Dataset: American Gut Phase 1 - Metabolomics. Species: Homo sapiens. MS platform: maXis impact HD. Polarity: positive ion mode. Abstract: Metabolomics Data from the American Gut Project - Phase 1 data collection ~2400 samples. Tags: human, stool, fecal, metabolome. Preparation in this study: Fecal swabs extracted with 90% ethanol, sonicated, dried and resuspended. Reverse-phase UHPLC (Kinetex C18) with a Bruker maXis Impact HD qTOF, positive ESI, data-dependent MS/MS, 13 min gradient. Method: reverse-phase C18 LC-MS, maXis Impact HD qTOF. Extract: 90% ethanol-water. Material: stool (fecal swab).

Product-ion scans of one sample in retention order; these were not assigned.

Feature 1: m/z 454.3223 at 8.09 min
454.3240(100) 311.2939(77) 85.0980(51) 98.9835(45) 452.5145(43) 113.1318(41) 345.9070(35) 282.1320(33) 103.0199(29) 171.1352(28) 207.8846(28) 311.2418(22) 177.0368(21) 452.3604(21) 188.0396(18) 354.2684(18) 385.3810(18)

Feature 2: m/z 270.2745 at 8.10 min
270.2765(100) 84.0793(10) 253.2675(10) 97.0990(8) 196.2030(8)

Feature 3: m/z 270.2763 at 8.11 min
270.2783(100) 203.8742(5) 268.2709(5) 84.0802(4) 85.0979(3) 253.2078(3) 223.2037(3) 183.9882(3)

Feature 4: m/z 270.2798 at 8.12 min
270.2793(100) 255.2474(3) 184.0499(3) 85.0994(3) 228.1575(3) 268.2599(3) 83.0867(2) 252.2711(2) 97.0980(2) 114.0896(2)

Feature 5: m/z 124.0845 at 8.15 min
124.0865(100) 123.0882(10) 123.1163(6) 124.0342(5)

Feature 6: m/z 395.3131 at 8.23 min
395.3159(100) 233.9954(14) 170.0059(11) 189.9160(11) 347.2700(9) 165.0849(8) 255.2196(8) 311.1786(8) 393.3355(7) 209.0801(7) 377.3372(6) 157.1021(6) 375.2951(6)

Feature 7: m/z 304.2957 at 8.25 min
304.2979(100) 80.0491(8) 302.2872(3)

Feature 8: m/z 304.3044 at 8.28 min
80.0502(100) 222.9725(21) 221.1827(15) 272.9684(15) 162.9069(13)

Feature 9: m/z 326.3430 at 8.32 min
326.3427(100) 237.1091(13) 165.1658(11) 279.1100(9) 313.0809(9) 116.9934(9) 111.1170(8) 127.0748(8) 116.1027(7) 284.2925(7) 308.2399(6)

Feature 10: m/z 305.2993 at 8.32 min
305.3027(100) 80.0496(54) 274.0191(14) 113.0620(14) 303.1221(13) 81.0507(12) 168.0936(12) 226.1771(9) 169.8824(8)

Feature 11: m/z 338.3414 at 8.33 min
338.3433(100) 321.3125(23) 83.0857(16) 283.2834(13) 254.2579(13) 91.0525(12) 216.0699(12) 176.0766(11) 330.2608(11) 303.2889(10) 139.1575(10) 167.1370(10) 235.2524(10) 85.1010(9) 113.1314(9) 121.0981(9) 97.1013(9) 128.1000(8) 135.1168(8) 336.3091(7) 298.3148(6) 336.3395(6) 101.0150(6)

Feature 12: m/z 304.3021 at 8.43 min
304.2998(100) 302.3018(2) 287.1678(2) 78.0324(2) 113.0582(2) 80.0501(2) 162.9013(2)

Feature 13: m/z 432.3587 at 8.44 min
98.9835(100) 432.3591(76) 191.1039(68) 109.1014(29) 164.0803(18) 152.0853(15) 197.0089(12) 176.0774(10) 192.1039(10) 194.9957(10) 415.3575(8) 95.0856(7) 267.1784(7) 378.9139(7) 394.3699(7) 193.0836(7) 414.3494(7) 116.9990(7) 255.2372(6) 147.8760(6) 213.0016(6) 162.0420(6) 110.1024(6) 189.0915(6) 151.0706(6) 181.0880(6) 267.2732(6) 135.0809(5) 87.0449(5) 203.1009(5) 399.3240(5) 411.3710(5) 137.0578(5) 91.0544(4) 147.0817(4) 190.0986(4)

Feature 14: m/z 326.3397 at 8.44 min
326.3430(100) 284.2929(43) 285.2983(21) 282.2907(12) 155.0450(8) 206.0552(8) 141.0923(7) 168.0982(7) 135.1205(7) 280.1234(6)

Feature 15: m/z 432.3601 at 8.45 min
98.9832(100) 432.3590(92) 191.1056(70) 164.0818(15) 179.0021(12) 189.0898(12) 192.1098(12) 116.9938(11) 85.1008(10) 413.3327(9) 414.3448(9) 151.0736(8) 152.0846(7) 430.2867(7) 127.1532(6) 207.1294(6) 164.0476(5) 165.0943(5) 286.8182(5) 205.1188(5) 109.1000(5) 140.1544(5) 164.9839(5) 188.1177(5) 191.1450(5) 414.2998(5) 196.9841(4) 267.1655(4)

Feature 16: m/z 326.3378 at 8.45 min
326.3407(100) 284.2923(44) 285.2933(15) 263.8961(11) 230.2000(10) 97.0975(9) 181.0499(9) 309.1095(9) 84.0798(7) 245.0430(7) 285.2527(7) 95.0770(5) 267.1699(5) 283.9931(5) 324.2956(4)

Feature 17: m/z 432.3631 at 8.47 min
98.9830(100) 432.3611(34) 191.1040(28) 152.0808(13) 189.0923(13) 164.0799(12) 414.3578(10) 165.0864(9) 192.1114(9) 163.0667(7) 197.0105(7) 180.9791(5) 429.2995(5) 116.9939(5) 196.9742(5) 247.0179(5) 151.0762(4) 224.0250(4) 227.1993(4) 109.0948(4) 385.2458(4)

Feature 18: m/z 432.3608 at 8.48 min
98.9828(100) 191.1053(37) 432.3587(19) 164.0768(10) 197.1401(8) 221.1520(7) 173.0957(7) 195.0013(6) 163.1093(6) 204.1156(6) 116.9965(5) 210.9946(5) 121.0643(5) 151.0568(4) 180.9794(4) 182.9949(4) 197.0069(4) 198.9890(4) 174.0736(4) 192.1109(4) 151.0760(4) 152.0818(4) 267.1725(4)

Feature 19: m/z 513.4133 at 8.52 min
513.4130(100) 511.3612(55) 511.4221(4) 142.0263(4) 175.1361(3) 155.1002(2) 233.1755(2)

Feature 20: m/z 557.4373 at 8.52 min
557.4393(100) 555.3854(39) 117.0863(8) 131.0705(4) 555.2166(3) 190.9039(3) 173.1453(3) 223.0581(3) 99.1166(2) 300.2004(2) 554.9744(2) 207.1393(2) 537.4796(2) 87.0400(2) 266.2920(2) 317.2985(2) 115.1109(2) 203.1241(2) 554.4863(2) 259.1980(2) 445.8465(2) 281.2644(2) 309.1468(2) 319.2692(2) 349.2254(2) 541.4485(2) 311.2892(2) 417.3686(2) 431.3420(2) 95.0830(2) 271.2863(2) 272.2382(2) 499.1462(2)

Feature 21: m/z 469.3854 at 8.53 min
469.3874(100) 467.3311(36) 467.5348(17) 466.5388(15) 466.5050(9) 467.4478(5) 433.2885(5) 254.1540(4) 228.1994(4) 85.0282(3) 313.1667(3) 109.0977(3) 297.2227(3) 421.3553(3) 467.2411(3) 449.4355(2) 311.2801(2) 430.3068(2) 426.2424(2) 453.3518(2)

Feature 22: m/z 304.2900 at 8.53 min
80.0500(100) 262.8281(29) 211.0917(17) 189.1445(14) 226.0663(14)

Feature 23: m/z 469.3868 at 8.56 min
469.3871(100) 467.3419(18) 466.5363(13) 467.5390(13) 442.3144(4) 343.1319(4) 267.3224(3) 226.0064(3) 384.7426(3) 356.1883(3) 215.1578(3) 309.2336(3) 356.9643(3) 298.3132(3) 173.1163(2) 98.9805(2) 466.4586(2) 467.4217(2) 279.7669(2) 382.2620(2) 449.8247(2) 119.0436(2)

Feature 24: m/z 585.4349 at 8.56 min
585.4392(100) 227.2001(41) 582.4036(39) 582.8826(21) 582.9084(19) 495.2092(11) 583.8935(10) 97.0659(9) 233.1708(9) 123.1128(8) 252.2686(8) 582.1655(8) 87.0439(8) 558.0372(8) 267.1640(7) 363.0736(7) 583.2753(7) 115.0555(7) 184.2109(7) 231.1983(7) 240.1324(7) 347.3335(7) 558.0026(7) 95.0831(7) 199.1631(7) 255.2332(7) 288.9237(6) 583.4196(6) 97.0982(6) 283.2408(6) 147.0785(5) 298.3144(5) 581.9953(5) 228.1977(5) 455.3377(5) 445.2765(5)

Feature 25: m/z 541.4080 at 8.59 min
541.4092(100) 538.5385(14) 283.2906(14) 373.1057(13) 149.1329(10) 284.2736(10) 291.2198(10) 282.2811(9) 309.3267(9) 539.3902(9) 199.1241(7) 414.1676(7) 539.4421(7) 203.1259(7) 254.2548(7) 311.2897(7) 282.3214(6) 256.2520(6) 121.0268(6) 206.1096(6) 523.4518(6) 181.1125(6) 186.1245(6) 303.0357(6) 383.3257(6) 315.1686(5) 539.1873(5) 397.3470(5) 416.3408(5) 539.5451(5) 279.1898(5) 190.8905(5) 90.9752(4) 255.2102(4) 312.2961(4)

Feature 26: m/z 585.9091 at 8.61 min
227.1989(100) 255.2323(15) 582.8805(13) 233.1790(12) 200.1702(11) 117.0913(10) 228.2018(10) 271.1949(10) 584.4059(9) 159.0837(9) 163.1710(8) 583.3588(8) 391.3577(8) 133.0818(8) 197.1340(8) 429.3416(8) 577.9221(8) 314.2488(7) 530.4616(7) 165.1622(7) 173.1327(7) 196.9867(7) 366.2650(7) 582.3871(7) 411.9702(6) 444.4146(6) 449.0672(6) 559.0787(6) 115.0733(6) 177.1675(6) 239.1164(6) 296.3279(6) 314.2171(6) 324.1613(6) 466.3367(6) 583.8854(6)

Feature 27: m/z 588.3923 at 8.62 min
227.1997(100) 588.3846(58) 199.1691(13) 352.2529(12) 585.9151(12) 586.4006(12) 228.2008(11) 87.0398(11) 115.0755(10) 585.4329(9) 334.2422(8) 567.4966(8) 585.3892(8) 151.1493(8) 174.1645(7) 97.0668(6) 346.3425(6) 95.0838(6) 207.0257(6) 155.1232(6) 332.2140(6) 335.2753(6) 111.1136(5) 252.2686(5) 586.3125(5) 196.2101(5) 497.4067(5) 586.4429(5) 271.2382(5) 271.1779(5) 567.4133(5) 146.1138(5) 175.1378(4) 176.0925(4) 257.1450(4) 475.3713(4)

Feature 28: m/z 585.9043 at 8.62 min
227.1986(100) 87.0442(13) 228.2032(9) 558.0154(9) 585.9124(8) 229.2020(8) 464.8386(7) 95.8595(7) 224.9242(7) 567.5096(6) 81.0290(6) 93.0664(6) 572.4869(6) 155.0874(5) 199.1428(5) 80.0556(5) 145.0791(5) 175.1380(5) 77.0605(5) 301.2023(5) 99.0838(5) 226.2508(5) 377.2754(4) 81.0734(4) 331.9671(4)

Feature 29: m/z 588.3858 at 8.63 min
588.3857(100) 227.1994(55) 585.9105(21) 117.0902(15) 228.2016(14) 255.2332(8) 87.0416(8) 567.4949(8) 175.1343(8) 311.2981(8) 101.0914(6) 586.4050(5) 199.1700(5) 283.2564(5) 334.2432(5) 135.1018(4) 389.2694(4) 125.9974(4) 353.2263(4) 586.0563(4) 96.0418(4) 109.0895(3) 581.0827(3) 78.0085(3) 233.1761(3) 352.2452(3) 204.1514(3) 418.2399(3) 407.2531(3) 544.6238(3) 585.4378(3) 340.6937(3) 450.0184(3) 95.0848(3) 555.3815(3)

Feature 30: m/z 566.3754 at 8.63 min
566.3771(100) 227.1993(66) 310.3056(29) 133.0862(19) 311.3036(18) 282.2798(14) 497.0723(11) 228.2044(9) 183.1757(7) 157.1197(7) 272.9266(7) 563.9034(7) 245.0195(7) 89.0566(6) 127.1007(6) 131.0650(6) 281.3031(6) 87.0429(6) 125.0968(6) 283.2787(6) 299.3130(6) 481.1341(6) 223.1492(6) 430.7357(6) 251.2438(5) 319.1561(5) 334.7440(5) 549.4351(5) 173.1565(5) 252.0799(5) 255.2210(5) 442.0391(5) 428.3089(5)

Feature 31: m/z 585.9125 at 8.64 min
227.2002(100) 549.4869(15) 115.0744(11) 89.0575(11) 334.2394(10) 583.4018(9) 175.1324(8) 334.9381(8) 255.2328(8) 199.1437(8) 99.0734(7) 266.2856(7) 257.1742(7) 546.4953(7) 574.9077(7) 189.1274(6) 201.0833(6) 312.2281(6) 497.3372(6) 567.5089(6) 158.1184(6) 193.1577(6) 352.2558(6) 279.1852(6) 347.1571(6) 372.0253(6) 567.2714(6) 583.1993(6) 88.0464(6) 145.0815(6) 201.1670(6) 346.3542(6) 521.4131(6) 530.8413(6) 565.2774(6) 276.1621(5)

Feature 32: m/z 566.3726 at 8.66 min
566.3717(100) 227.2004(30) 282.2782(8) 564.4064(6) 283.2558(5) 228.1977(5) 550.4243(5) 310.3095(5) 309.3289(5) 133.0844(4) 316.2577(3) 563.4832(3) 559.8454(3) 563.3641(3) 437.2336(3) 87.0431(3) 195.1487(3) 101.0914(3) 201.1148(3) 391.2613(3) 115.0747(3) 170.1491(2) 335.2596(2) 434.2497(2) 465.4534(2) 316.3246(2) 563.3303(2) 282.2509(2) 85.1017(2) 219.1207(2) 229.2087(2) 286.2016(2) 360.2720(2) 550.2894(2)

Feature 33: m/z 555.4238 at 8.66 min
555.4252(100) 227.1994(26) 228.2017(9) 133.0874(4) 95.0519(4) 297.3048(4) 91.0553(3) 262.1571(3) 295.2768(3) 84.0786(3) 326.3272(3) 311.2962(3) 493.2309(3) 384.7310(2) 139.0716(2) 156.0924(2) 219.1393(2) 243.1130(2) 188.1491(2) 540.3865(2) 307.2518(2) 445.3344(2) 461.8294(2) 124.0866(2) 279.1857(2) 538.2631(2) 539.4564(2) 245.2160(2) 553.3474(2) 90.9736(2) 206.0772(2) 552.3997(2) 204.0911(2) 320.0654(2) 325.2231(2) 521.4619(2)

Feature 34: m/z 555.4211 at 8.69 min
555.4254(100) 227.1989(11) 228.2019(5) 553.3735(4) 553.4083(3) 199.1669(3) 552.5262(2) 552.4765(2) 214.1682(2) 87.0420(2) 124.0916(2) 189.1578(2) 445.3057(2) 438.7244(2) 530.8599(2) 261.1680(2) 299.3050(2) 340.2693(2) 397.4518(2) 128.0601(1) 439.1642(1) 296.2579(1) 543.7014(1) 340.3065(1) 83.0862(1) 155.1139(1) 183.1690(1) 203.1209(1) 237.1828(1) 289.2180(1) 549.3243(1) 256.2378(1) 314.2828(1) 553.5244(1) 117.0890(1) 371.2282(1)

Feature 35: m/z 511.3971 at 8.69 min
511.3984(100) 509.5504(74) 508.5464(64) 283.2583(10) 509.3867(10) 354.3063(9) 509.4434(7) 367.3339(7) 142.0267(6) 228.2269(6) 327.2036(6) 509.8114(6) 254.2448(5) 257.2625(5) 384.7298(5) 95.0834(5) 176.1353(5) 469.3226(5) 168.0656(5) 227.1497(5) 253.2588(5) 256.2675(5) 266.2821(5) 98.9817(4) 424.1302(4) 171.0993(4) 255.2338(4) 407.2804(4) 173.1160(4) 228.2003(4)

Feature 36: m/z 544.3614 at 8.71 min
544.3575(100) 227.2001(15) 87.0446(10) 311.2969(10) 199.1690(9) 88.0541(7) 81.0671(6) 186.1232(6) 422.8245(6) 509.9720(6) 177.0377(6) 541.3766(6) 273.1700(6) 99.0809(6) 510.6881(6) 85.0602(5) 199.1353(5) 209.0123(5) 212.9176(5) 542.2466(5) 252.2756(5) 541.4110(5) 203.1334(5) 229.2057(5) 378.9210(5) 175.1261(4) 185.1297(4) 466.0147(4) 203.1736(4) 275.1985(4) 367.3258(4) 506.4774(4) 515.3551(4) 542.3664(4) 178.1107(3)

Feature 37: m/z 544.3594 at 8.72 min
544.3641(100) 227.2056(21) 117.0917(12) 186.1301(10) 199.1701(8) 244.1692(8) 273.1803(8) 119.0941(7) 131.0668(7) 161.1322(7) 415.3287(6) 541.4042(6) 542.4567(6) 169.1190(6) 332.7358(6) 171.1367(5) 257.2717(5) 507.2782(5) 230.9799(5) 387.2900(5) 413.9717(5) 542.3795(5) 183.1743(5) 542.4258(5) 111.1212(4) 125.1278(4) 175.1153(4) 255.1507(4) 542.5453(4)

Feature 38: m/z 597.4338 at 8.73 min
597.4340(100) 87.0436(2) 117.0881(1) 595.4124(1) 594.4163(1) 185.1370(1) 173.1523(1) 178.9978(1) 81.0289(1) 595.5990(1) 263.2349(1)

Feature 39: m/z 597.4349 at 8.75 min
597.4349(100) 173.1493(1) 594.5994(1) 117.0922(1) 231.1951(1) 310.3069(1) 175.1343(1) 199.1700(1) 297.2344(1) 87.0443(1) 193.1393(1) 594.4986(1) 203.1286(1) 580.4116(1) 81.0266(1) 452.2332(1) 595.4086(1)

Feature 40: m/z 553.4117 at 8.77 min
553.4122(100) 264.2680(10) 80.9503(6) 99.0794(6) 282.2878(5) 121.1033(5) 296.2533(4) 85.1037(4) 149.1309(4) 283.0288(4) 357.3561(4) 312.2709(4) 551.3624(4) 551.5188(4) 384.7281(4) 227.1894(4) 479.4156(4) 169.1831(3) 313.2856(3) 341.3112(3) 349.2188(3) 358.2658(3) 283.1631(3) 533.4178(3) 192.1481(3) 339.3200(3) 354.2152(3) 262.2582(3) 297.3420(3) 298.3517(3) 377.3832(3) 296.2266(3) 371.1161(3) 177.1583(2) 284.8152(2) 295.2722(2)
